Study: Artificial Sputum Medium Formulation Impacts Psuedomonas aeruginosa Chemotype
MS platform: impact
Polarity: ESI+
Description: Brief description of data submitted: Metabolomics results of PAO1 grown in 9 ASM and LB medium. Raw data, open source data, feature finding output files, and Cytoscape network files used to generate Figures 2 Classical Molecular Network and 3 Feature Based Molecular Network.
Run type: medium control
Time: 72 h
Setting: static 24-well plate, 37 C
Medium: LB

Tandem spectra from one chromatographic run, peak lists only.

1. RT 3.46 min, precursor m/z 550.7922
MZ: 70.0658; 136.0753; 155.0817; 183.1484; 213.0868; 229.1542; 230.1131; 235.1436; 337.2228; 365.2181
Abundance: 1881; 3167; 2188; 3364; 1787; 2366; 10000; 1759; 2932; 1995

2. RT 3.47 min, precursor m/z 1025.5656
MZ: 455.2645; 583.3232; 584.3275; 682.3919; 781.4592; 782.4625; 827.4297; 828.4337; 829.4370; 1025.5657
Abundance: 1049; 2416; 929; 1203; 3428; 1841; 7817; 3489; 1298; 10000

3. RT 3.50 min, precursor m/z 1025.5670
MZ: 455.2651; 583.3241; 584.3294; 682.3926; 781.4606; 782.4669; 827.4293; 828.4337; 829.4351; 1025.5654
Abundance: 1383; 2947; 888; 1682; 3792; 1708; 8105; 3228; 1148; 10000

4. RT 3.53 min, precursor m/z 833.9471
MZ: 215.1379; 216.1423; 226.1187; 340.1621; 453.2469; 638.3524; 639.3541; 653.3657; 695.3741; 779.3947
Abundance: 10000; 1941; 1498; 1749; 1917; 2413; 1141; 1146; 1116; 1476

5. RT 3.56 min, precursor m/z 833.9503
MZ: 215.1381; 216.1416; 229.1536; 316.1890; 340.1641; 365.2212; 453.2475; 638.3531; 695.3766; 779.3908
Abundance: 10000; 1423; 1415; 1874; 1365; 953; 1486; 1826; 1000; 1110

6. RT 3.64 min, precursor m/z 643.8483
MZ: 199.1075; 227.1020; 229.1194; 244.1281; 342.1820; 343.1830; 344.1803; 455.2663; 583.3245; 584.3297
Abundance: 3176; 7900; 2542; 2151; 4202; 2164; 10000; 3420; 5947; 2231

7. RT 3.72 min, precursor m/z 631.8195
MZ: 70.0662; 133.0610; 155.0806; 183.1478; 230.1128; 231.1166; 252.1317; 305.1490; 337.2230; 365.2184
Abundance: 1290; 1115; 1470; 1223; 10000; 1340; 964; 894; 1772; 2102

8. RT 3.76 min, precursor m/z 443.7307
MZ: 70.0667; 116.0713; 136.0760; 155.0821; 183.1483; 217.1339; 229.1537; 235.1432; 245.1281; 399.2018
Abundance: 3320; 5532; 10000; 3806; 1731; 4814; 5635; 2544; 2524; 2776

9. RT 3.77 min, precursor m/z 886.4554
MZ: 229.1540; 245.1288; 337.2221; 360.1924; 365.2173; 383.2289; 384.2320; 480.2803; 627.3491; 724.4048
Abundance: 2800; 1342; 972; 996; 1808; 10000; 1626; 2393; 4683; 1333

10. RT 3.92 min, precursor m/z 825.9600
MZ: 197.1294; 199.1077; 227.1031; 230.1154; 296.1951; 344.1809; 345.1847; 583.3265; 626.3531; 725.4159
Abundance: 2693; 3145; 5957; 3618; 4468; 10000; 2646; 4680; 3025; 4275

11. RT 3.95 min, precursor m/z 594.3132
MZ: 70.0663; 120.0814; 217.1331; 245.1127; 342.1810; 427.2717; 455.2645; 456.2695; 583.3240; 584.3265
Abundance: 1821; 1525; 1044; 10000; 3459; 1097; 2408; 859; 3042; 1021

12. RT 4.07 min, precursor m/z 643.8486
MZ: 120.0819; 199.1079; 227.1028; 229.1180; 342.1825; 344.1824; 455.2664; 456.2675; 583.3263; 584.3304
Abundance: 3335; 5625; 4192; 2079; 3459; 10000; 4121; 1650; 5972; 3047
